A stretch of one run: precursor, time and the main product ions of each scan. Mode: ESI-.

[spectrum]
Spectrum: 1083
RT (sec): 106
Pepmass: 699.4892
mz  Int.
253.215  25
255.225  25
281.238  25
282.252  25
287.131  25
353.050  25
354.043  25
375.023  25
417.223  25
434.976  25
699.479  100

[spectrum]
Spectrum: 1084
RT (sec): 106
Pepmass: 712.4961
mz  Int.
146.956  15
253.222  29
255.229  29
279.236  29
281.252  29
353.063  15
375.007  15
375.036  15
376.030  15
377.020  15
378.041  29
699.471  44
699.527  59
712.505  100

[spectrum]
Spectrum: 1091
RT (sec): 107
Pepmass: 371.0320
mz  Int.
59.014  67
61.991  33
74.001  33
79.962  67
93.029  33
101.015  33
115.038  33
122.059  33
157.000  100
192.053  33
268.057  33
277.008  33
277.022  33
353.045  67

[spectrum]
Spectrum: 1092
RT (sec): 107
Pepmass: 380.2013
mz  Int.
61.987  25
80.910  25
115.041  100
129.054  25
134.045  50
138.030  50
168.062  25
242.170  25
295.173  25
351.057  25
371.045  25

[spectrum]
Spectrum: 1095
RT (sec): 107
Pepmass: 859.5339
mz  Int.
129.054  7
255.225  7
281.250  27
353.032  5
353.047  7
480.298  5
744.556  100
744.628  5
745.491  5
745.549  24

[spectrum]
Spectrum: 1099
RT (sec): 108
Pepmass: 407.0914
mz  Int.
59.013  8
61.987  8
78.958  19
110.990  41
119.948  6
129.059  6
167.014  100
237.230  6
239.234  31
375.241  8

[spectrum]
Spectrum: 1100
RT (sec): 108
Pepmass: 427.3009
mz  Int.
41.999  18
61.990  100
92.930  18
110.979  18
129.055  18
167.007  26
239.236  18
349.321  49
353.047  100
354.059  26
391.005  65
392.009  26
407.249  44
407.269  35

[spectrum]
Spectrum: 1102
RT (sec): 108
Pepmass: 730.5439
mz  Int.
253.213  17
255.227  17
267.227  22
281.250  28
287.136  11
353.050  54
354.048  22
355.054  28
375.026  22
376.044  11
377.012  11
377.029  11
556.043  11
730.543  100

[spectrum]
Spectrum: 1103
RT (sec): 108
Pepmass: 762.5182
mz  Int.
146.973  11
255.230  16
255.245  16
281.245  16
327.220  16
375.026  16
688.482  26
688.519  71
688.548  100
689.540  16
730.520  21
730.554  27
730.596  16
762.514  86

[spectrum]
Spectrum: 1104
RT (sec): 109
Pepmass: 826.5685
mz  Int.
94.926  16
283.231  16
687.524  32
688.489  32
688.537  100
744.559  32
752.548  98
752.575  47
753.585  32
762.529  79
774.511  32
774.546  47
776.550  47
826.574  32

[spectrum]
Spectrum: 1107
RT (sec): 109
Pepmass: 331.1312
mz  Int.
41.995  34
59.013  34
61.986  66
61.991  34
80.919  34
94.925  66
111.021  66
137.060  66
137.070  100
169.105  66
174.052  66
179.033  66
232.925  66
255.111  66

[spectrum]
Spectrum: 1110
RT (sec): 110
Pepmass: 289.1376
mz  Int.
74.008  100
119.044  8
171.055  23
192.060  8

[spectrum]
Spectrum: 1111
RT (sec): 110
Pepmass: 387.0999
mz  Int.
59.013  100
61.987  50
74.007  50
96.958  50
141.014  50
157.079  100
171.057  100
174.051  50
228.066  50
255.108  100
281.045  50
281.059  50

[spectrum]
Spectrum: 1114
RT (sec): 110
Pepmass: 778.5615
mz  Int.
303.220  35
303.237  35
327.228  35
375.026  53
704.497  35
704.523  71
704.568  35
728.527  35
728.553  53
728.576  35
764.509  71
764.544  88
765.543  35
778.567  100

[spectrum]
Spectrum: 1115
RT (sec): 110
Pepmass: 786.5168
mz  Int.
327.225  50
327.240  50
353.044  50
375.017  100
375.034  100
699.475  50
704.523  50
712.520  50
713.465  50
713.503  50
728.565  100
728.584  50
778.540  100
778.563  100

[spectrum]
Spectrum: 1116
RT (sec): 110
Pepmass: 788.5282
mz  Int.
253.215  11
253.224  4
281.245  11
283.228  4
327.228  39
328.227  4
460.266  4
462.267  4
478.273  7
714.490  36
714.520  34
715.542  7
786.480  11
788.526  100

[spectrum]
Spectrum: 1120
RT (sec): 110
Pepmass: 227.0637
mz  Int.
41.998  100
59.009  8
61.986  13
65.999  4
66.034  8
68.014  4
68.995  4
72.992  4
78.915  4
79.948  4
84.010  8
87.008  4
94.032  17
111.018  8

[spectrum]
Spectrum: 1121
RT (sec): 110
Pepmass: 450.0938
mz  Int.
61.988  100
114.040  30
117.963  23
149.059  18
156.028  11
169.094  44
174.054  18
199.016  28
243.006  28
259.031  14
282.245  18
287.139  72
375.023  18
390.999  19

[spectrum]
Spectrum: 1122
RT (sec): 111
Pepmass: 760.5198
mz  Int.
114.036  6
158.023  6
169.098  11
242.995  6
281.241  6
282.245  11
283.228  6
287.129  11
287.144  11
327.228  17
686.463  11
686.518  44
687.546  100
760.521  49

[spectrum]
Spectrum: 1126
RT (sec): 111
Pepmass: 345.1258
mz  Int.
59.014  100
61.984  33
111.012  67
123.027  33
194.061  67
345.121  33

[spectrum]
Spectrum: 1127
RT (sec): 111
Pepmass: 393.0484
mz  Int.
59.010  50
74.004  50
110.987  25
115.039  25
146.961  25
192.049  100
194.044  50
241.071  25
255.223  25
283.082  25

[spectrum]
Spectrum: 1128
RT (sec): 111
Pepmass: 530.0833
mz  Int.
287.141  33
353.034  67
375.018  33
392.989  33
486.067  33
486.086  100
486.107  100

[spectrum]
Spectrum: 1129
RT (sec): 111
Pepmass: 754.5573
mz  Int.
281.245  67
702.530  33
754.557  100

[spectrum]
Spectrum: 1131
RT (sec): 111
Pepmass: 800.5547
mz  Int.
253.220  15
255.232  5
283.235  5
327.205  5
327.230  10
716.517  100
717.506  10
717.533  10
726.538  15
726.564  21
750.544  10
790.497  15
790.544  49
791.532  10

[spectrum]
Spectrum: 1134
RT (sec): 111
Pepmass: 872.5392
mz  Int.
87.005  7
115.039  20
141.013  13
281.255  20
730.577  13
742.524  100
790.544  20
790.568  13
798.569  13
798.597  20
798.616  13
816.525  13
816.565  20
872.546  33

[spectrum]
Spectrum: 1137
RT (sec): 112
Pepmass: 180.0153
mz  Int.
63.962  100
79.956  38
88.024  42

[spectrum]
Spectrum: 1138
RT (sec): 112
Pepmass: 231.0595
mz  Int.
42.000  27
61.987  100
63.964  18
79.956  27
87.044  9
88.017  9
92.924  9
115.034  9
132.049  18
141.024  9
171.132  9

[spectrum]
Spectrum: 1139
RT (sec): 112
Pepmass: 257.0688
mz  Int.
41.998  33
59.014  100
61.987  67
78.921  33
121.029  33
147.039  33
214.068  33

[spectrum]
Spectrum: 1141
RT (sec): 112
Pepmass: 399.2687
mz  Int.
96.960  50
121.026  50
129.054  50
245.080  50
321.282  100
321.297  50
328.059  50

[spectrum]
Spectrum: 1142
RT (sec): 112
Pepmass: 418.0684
mz  Int.
60.017  8
61.986  32
74.008  51
76.003  8
77.038  8
115.045  16
121.030  24
158.061  16
166.051  8
171.057  16
192.047  100
193.029  8
289.099  8
321.277  8

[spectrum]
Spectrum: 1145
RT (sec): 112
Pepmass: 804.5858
mz  Int.
253.222  10
255.227  3
267.222  3
279.215  3
279.236  10
281.240  17
282.248  10
700.509  7
730.546  29
731.591  7
742.543  100
743.531  10
744.547  7
754.549  7

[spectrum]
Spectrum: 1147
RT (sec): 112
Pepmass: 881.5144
mz  Int.
730.504  33
730.550  67
742.512  33
745.544  33
790.528  100
790.552  67
790.571  33
804.520  33
804.603  33
864.570  67
881.505  100

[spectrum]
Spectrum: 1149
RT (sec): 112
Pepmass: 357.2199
mz  Int.
59.014  75
79.960  75
129.055  50
134.048  100
134.058  50
135.049  75
241.071  25
275.091  25

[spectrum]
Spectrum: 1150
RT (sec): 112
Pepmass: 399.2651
mz  Int.
59.011  20
79.956  20
129.047  20
134.048  20
253.137  20
321.249  20
321.292  100
329.045  20
353.295  40
357.034  20
357.090  20
365.267  20

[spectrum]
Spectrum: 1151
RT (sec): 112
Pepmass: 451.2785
mz  Int.
61.989  40
115.042  40
117.952  20
121.023  40
129.058  40
167.010  40
169.094  20
170.099  20
174.047  20
175.057  20
199.016  40
243.002  20
283.256  60
391.013  100

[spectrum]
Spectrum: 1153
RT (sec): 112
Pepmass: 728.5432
mz  Int.
253.213  8
281.255  10
353.047  100
375.028  8
714.509  13
714.539  8
714.577  5
715.520  5

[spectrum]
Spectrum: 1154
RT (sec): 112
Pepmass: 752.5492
mz  Int.
250.048  20
253.213  20
281.248  40
353.039  60
375.034  40
376.033  40
377.023  20
387.083  20
700.516  40
702.500  20
702.556  40
728.497  40
728.519  60
728.569  100

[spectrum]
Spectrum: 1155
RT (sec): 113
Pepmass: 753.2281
mz  Int.
281.238  50
287.139  100
303.232  50
353.055  50
355.075  50
365.116  50
375.028  100
387.102  100
464.306  50
546.117  50
546.137  50
547.116  50
671.455  50
702.515  50

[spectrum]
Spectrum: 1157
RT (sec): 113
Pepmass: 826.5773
mz  Int.
94.922  14
281.245  27
305.252  14
742.210  14
742.528  14
744.562  100
744.593  14
752.532  41
752.570  41
776.557  27
794.444  27
794.535  41
794.579  27
826.565  27

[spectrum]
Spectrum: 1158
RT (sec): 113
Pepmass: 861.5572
mz  Int.
129.055  25
742.551  25
744.555  37
752.566  25
776.534  12
776.557  12
794.583  25
861.557  100

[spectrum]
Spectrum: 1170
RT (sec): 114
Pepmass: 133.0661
mz  Int.
77.039  100

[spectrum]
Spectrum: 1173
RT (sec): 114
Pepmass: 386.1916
mz  Int.
59.015  18
129.059  28
181.157  77
224.161  18
225.147  100
242.172  18
264.153  18
281.043  9
308.282  9

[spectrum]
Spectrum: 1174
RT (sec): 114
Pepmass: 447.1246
mz  Int.
80.915  19
114.033  19
157.070  38
169.096  57
174.047  19
174.064  38
250.055  38
255.104  19
255.117  38
279.227  57
281.052  38
287.141  100
311.076  38
447.128  95

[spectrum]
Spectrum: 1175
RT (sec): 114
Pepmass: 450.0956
mz  Int.
61.986  100
114.041  25
117.955  35
149.060  20
158.028  20
169.094  67
174.053  15
199.012  25
243.004  52
255.120  34
259.033  15
282.257  20
287.139  81
375.023  15

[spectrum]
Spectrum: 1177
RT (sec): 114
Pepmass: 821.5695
mz  Int.
61.988  50
253.218  11
255.230  5
281.245  5
282.255  5
327.228  5
329.265  5
716.517  100
717.522  8
717.567  8
747.553  16
771.566  26
790.544  33
821.564  45

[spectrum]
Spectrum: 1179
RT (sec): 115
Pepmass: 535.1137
mz  Int.
61.989  25
114.037  16
146.971  45
169.096  25
174.060  25
179.032  25
192.045  62
201.015  25
287.143  72
288.137  49
355.072  25
375.020  100
376.036  25
390.996  25

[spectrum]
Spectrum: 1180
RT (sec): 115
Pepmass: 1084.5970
mz  Int.
353.047  100
354.046  7
354.064  7
1084.591  58

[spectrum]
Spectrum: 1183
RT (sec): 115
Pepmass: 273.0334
mz  Int.
59.013  25
74.022  25
96.962  50
129.057  75
193.076  100

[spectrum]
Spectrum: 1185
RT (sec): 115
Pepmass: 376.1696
mz  Int.
61.991  100
79.955  33
96.960  33
98.025  33
111.019  67
115.040  33
134.048  33
168.065  33
212.062  33
216.068  33
244.087  33
272.079  100
312.065  33

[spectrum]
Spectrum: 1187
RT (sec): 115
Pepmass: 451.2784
mz  Int.
59.013  20
61.987  60
61.993  20
67.033  20
78.963  20
115.042  40
117.955  40
244.001  40
283.268  80
288.132  40
288.147  100
307.268  60
351.262  40
390.994  60

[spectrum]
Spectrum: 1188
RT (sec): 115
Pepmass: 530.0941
mz  Int.
174.056  25
255.113  25
256.121  25
283.266  75
288.128  25
375.036  25
376.028  25
391.002  50
451.276  25
451.446  25
457.076  25
486.104  100

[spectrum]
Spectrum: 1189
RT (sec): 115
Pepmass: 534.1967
mz  Int.
129.052  25
146.973  50
169.089  25
169.100  75
250.046  25
281.240  50
281.257  25
287.117  25
287.141  75
288.130  25
309.271  25
365.103  25
375.034  100
376.019  25

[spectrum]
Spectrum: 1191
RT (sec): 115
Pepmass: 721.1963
mz  Int.
192.046  75
255.232  25
281.236  25
281.252  25
287.136  50
289.097  100
301.224  50
302.210  25
333.100  25
353.049  25
355.067  25
365.122  50
387.089  75
387.116  50

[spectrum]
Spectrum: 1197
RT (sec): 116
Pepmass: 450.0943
mz  Int.
61.987  56
114.036  26
117.957  52
149.057  26
169.098  91
174.053  35
199.020  35
243.002  51
255.117  26
259.037  26
282.248  35
287.139  100
349.326  35
376.025  26

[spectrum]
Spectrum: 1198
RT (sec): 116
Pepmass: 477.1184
mz  Int.
61.987  25
74.004  25
114.036  25
117.954  25
121.027  50
146.958  25
169.092  50
171.059  75
174.041  25
180.013  25
192.047  50
243.004  50
282.245  50
287.134  100

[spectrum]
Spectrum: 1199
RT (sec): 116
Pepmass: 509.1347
mz  Int.
192.052  60
250.044  20
255.115  40
281.250  100
282.250  20
284.262  20
287.139  40
312.085  20
365.108  40
375.020  40
376.014  20
393.298  20

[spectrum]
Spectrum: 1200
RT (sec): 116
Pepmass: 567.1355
mz  Int.
61.983  50
61.989  50
152.994  50
169.098  50
201.005  50
201.017  50
281.245  100
287.143  100
354.046  50
375.017  50
493.334  50
509.262  50

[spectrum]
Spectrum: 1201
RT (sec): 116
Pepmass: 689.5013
mz  Int.
192.052  33
227.205  100
228.204  33
253.209  33
254.220  67
255.232  33
287.132  33
355.064  33

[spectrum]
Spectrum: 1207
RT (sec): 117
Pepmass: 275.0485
mz  Int.
44.998  100
80.964  100
94.980  100
96.963  100
111.015  100
121.029  100
162.038  100
193.074  100
265.154  100

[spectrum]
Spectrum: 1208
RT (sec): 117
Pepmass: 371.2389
mz  Int.
61.986  50
93.032  50
96.962  50
119.043  50
156.059  50
156.991  100
157.002  100
223.012  50
293.250  50
325.248  50

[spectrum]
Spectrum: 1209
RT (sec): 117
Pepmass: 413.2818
mz  Int.
61.989  25
93.033  25
212.062  25
255.113  25
282.120  25
335.301  50
353.050  100
354.040  25
355.035  25
355.062  25
367.292  25
375.023  100
377.028  50
379.302  50

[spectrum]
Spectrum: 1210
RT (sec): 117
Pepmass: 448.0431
mz  Int.
61.987  50
80.914  25
114.040  50
115.043  50
119.945  50
121.021  25
146.963  25
149.060  25
169.096  50
174.060  100
255.234  100
288.142  75
355.046  50
375.034  75

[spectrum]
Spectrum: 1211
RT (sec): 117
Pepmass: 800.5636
mz  Int.
169.092  19
279.227  9
281.052  9
288.135  9
327.230  19
375.023  9
375.037  9
448.126  9
490.339  9
726.537  37
727.526  9
742.551  9
750.517  19
800.555  100

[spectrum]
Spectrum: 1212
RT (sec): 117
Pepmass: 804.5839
mz  Int.
61.988  4
255.241  4
267.234  6
281.248  6
281.262  4
327.235  4
444.321  4
726.537  6
730.535  100
730.622  6
731.523  6
731.542  6
744.539  9
804.575  15

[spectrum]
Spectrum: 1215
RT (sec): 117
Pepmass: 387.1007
mz  Int.
59.016  100
61.989  50
93.037  25
114.037  25
157.075  50
174.058  50
255.113  25
263.042  25
263.056  25
281.059  50

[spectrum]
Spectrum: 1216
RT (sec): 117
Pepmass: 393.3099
mz  Int.
59.011  33
74.008  100
129.062  100
157.077  67
192.048  67
309.271  33
311.296  33

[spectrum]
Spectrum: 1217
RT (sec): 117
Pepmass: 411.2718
mz  Int.
61.988  7
98.023  5
115.043  5
212.068  5
333.287  12
353.052  94
354.038  10
365.275  5
375.031  100
376.027  28
377.290  7

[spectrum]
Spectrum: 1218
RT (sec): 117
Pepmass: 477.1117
mz  Int.
61.989  39
74.011  16
78.963  8
115.036  8
119.944  8
129.058  8
169.094  8
192.050  100
255.113  16
284.272  16
287.138  16
353.047  23
375.025  31
392.025  16

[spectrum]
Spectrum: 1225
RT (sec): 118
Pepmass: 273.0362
mz  Int.
65.997  33
77.038  67
96.959  67
121.033  33
129.049  33
129.058  67
147.036  33
193.076  100
265.140  33

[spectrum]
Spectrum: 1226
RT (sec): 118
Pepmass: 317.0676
mz  Int.
61.984  50
115.039  50
116.927  50
121.029  50
129.050  100
146.959  100
147.051  50
176.883  50
193.076  50

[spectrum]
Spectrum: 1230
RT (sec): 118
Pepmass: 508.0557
mz  Int.
119.946  20
250.197  20
283.256  40
283.263  20
321.324  40
349.308  40
349.331  100
350.333  20
353.047  60
375.023  20
381.299  20
381.316  20
393.295  40
393.306  40

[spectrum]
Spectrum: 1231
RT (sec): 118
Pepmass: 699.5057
mz  Int.
192.039  20
253.209  20
255.232  20
281.240  40
282.243  20
287.136  20
353.049  40
365.119  20
417.228  20
435.263  20
699.497  100

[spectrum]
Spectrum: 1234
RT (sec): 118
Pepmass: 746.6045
mz  Int.
253.217  9
255.229  9
256.238  6
279.239  12
281.250  60
282.247  12
283.233  9
283.263  6
327.228  33
328.248  9
436.278  12
742.535  100
743.519  12
743.550  12

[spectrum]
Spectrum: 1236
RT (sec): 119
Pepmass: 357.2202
mz  Int.
79.958  100
134.048  50
135.045  25

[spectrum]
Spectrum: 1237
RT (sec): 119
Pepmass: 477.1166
mz  Int.
74.007  50
114.033  25
171.064  25
192.043  100
284.260  25
287.143  50
288.027  25
357.095  25
375.023  25

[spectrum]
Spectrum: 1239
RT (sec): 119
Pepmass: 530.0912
mz  Int.
61.989  25
174.054  25
281.233  50
281.247  75
305.239  25
375.031  25
457.061  50
457.088  50
486.095  100
487.093  25
506.329  25

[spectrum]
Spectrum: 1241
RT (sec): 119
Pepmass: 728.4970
mz  Int.
168.047  3
227.205  7
228.208  3
253.215  43
254.229  7
255.238  20
267.222  7
281.247  32
281.264  7
282.252  7
353.044  62
375.028  7
716.501  100
717.536  13

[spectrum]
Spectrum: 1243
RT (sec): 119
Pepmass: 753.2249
mz  Int.
255.232  23
281.252  22
287.143  3
355.072  3
387.094  5
480.300  3
546.134  3
703.543  3
728.561  5
744.547  100
745.555  15
745.575  5
753.214  7

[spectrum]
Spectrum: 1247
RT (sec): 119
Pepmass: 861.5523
mz  Int.
129.055  3
255.232  3
281.245  8
282.240  3
480.316  3
742.539  6
742.558  5
743.535  3
744.543  100
745.548  8
745.563  11
768.555  3
816.556  3
818.593  8

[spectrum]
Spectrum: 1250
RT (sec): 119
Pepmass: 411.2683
mz  Int.
61.986  17
74.024  6
121.027  6
143.049  6
244.089  6
271.079  6
333.274  12
333.290  29
353.034  17
353.049  100
365.277  17
375.031  74
376.030  23
377.274  12

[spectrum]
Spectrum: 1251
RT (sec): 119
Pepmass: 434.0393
mz  Int.
61.987  14
74.007  29
134.046  14
192.046  43
192.064  14
333.290  14
352.044  14
353.042  14
365.258  14
375.023  100
375.998  14
376.014  14
376.036  29

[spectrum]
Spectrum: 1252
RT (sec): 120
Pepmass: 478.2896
mz  Int.
61.983  50
192.043  100
192.056  50
253.218  100
281.250  50
353.049  50
375.025  100
410.195  50

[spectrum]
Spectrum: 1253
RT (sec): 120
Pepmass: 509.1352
mz  Int.
61.985  33
169.103  33
174.051  33
250.050  33
281.243  100
287.138  67
355.064  33
375.036  100
376.036  67
449.287  33

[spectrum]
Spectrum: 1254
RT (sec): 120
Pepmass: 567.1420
mz  Int.
169.089  33
179.035  33
180.024  33
192.046  33
201.017  67
281.052  33
287.138  100
291.105  33
355.061  33
375.028  67
509.274  33
509.296  33

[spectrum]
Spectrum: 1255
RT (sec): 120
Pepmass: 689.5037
mz  Int.
168.038  20
192.056  20
227.196  20
228.199  20
253.211  20
254.216  40
281.238  20
287.124  20
287.146  20
289.104  20
375.025  20
460.305  20
548.102  40
689.514  100

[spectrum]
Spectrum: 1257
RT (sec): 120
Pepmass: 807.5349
mz  Int.
61.987  15
253.211  11
255.232  4
279.232  9
281.245  24
506.301  4
689.492  4
689.562  4
733.519  4
733.561  4
742.539  100
743.523  7
757.547  4
807.523  14

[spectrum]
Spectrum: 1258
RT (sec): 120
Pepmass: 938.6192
mz  Int.
119.944  7
179.032  57
180.018  14
180.026  14
733.549  7
742.543  27
743.546  7
744.520  14
744.558  27
807.459  14
807.483  27
807.523  20
823.518  14
938.612  100

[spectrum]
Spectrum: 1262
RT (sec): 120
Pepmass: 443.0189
mz  Int.
138.017  18
293.262  18
371.061  9
375.028  18
395.779  9
397.024  100
398.018  9

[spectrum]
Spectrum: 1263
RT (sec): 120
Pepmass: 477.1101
mz  Int.
61.985  9
61.992  9
74.006  18
78.963  18
114.027  9
129.063  18
169.092  9
171.053  9
174.054  9
192.047  100
284.267  9
287.136  18
289.099  9
375.020  9

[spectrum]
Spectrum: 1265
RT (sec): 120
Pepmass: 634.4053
mz  Int.
171.097  50
192.049  50
255.230  50
281.250  50
281.266  25
283.242  25
506.304  25
506.330  50
507.336  25
560.362  25
590.182  25
634.402  100

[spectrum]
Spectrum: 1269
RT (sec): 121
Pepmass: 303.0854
mz  Int.
115.039  50
121.033  100

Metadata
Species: Homo sapiens
Instrument: ABI Sciex 6600 TripleTOF
Preparation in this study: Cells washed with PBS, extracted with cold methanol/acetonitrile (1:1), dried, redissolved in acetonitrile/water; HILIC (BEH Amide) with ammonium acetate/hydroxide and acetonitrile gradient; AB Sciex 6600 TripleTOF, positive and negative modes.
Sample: strain: PLC/PRF/5 (PLC) hepatocellular carcinoma cell line; material: Cultured cells; genotype: circLARP2 knockout; chromatography: HILIC; ACQUITY UPLC BEH Amide (100 x 2.1mm,1.7um)
Title: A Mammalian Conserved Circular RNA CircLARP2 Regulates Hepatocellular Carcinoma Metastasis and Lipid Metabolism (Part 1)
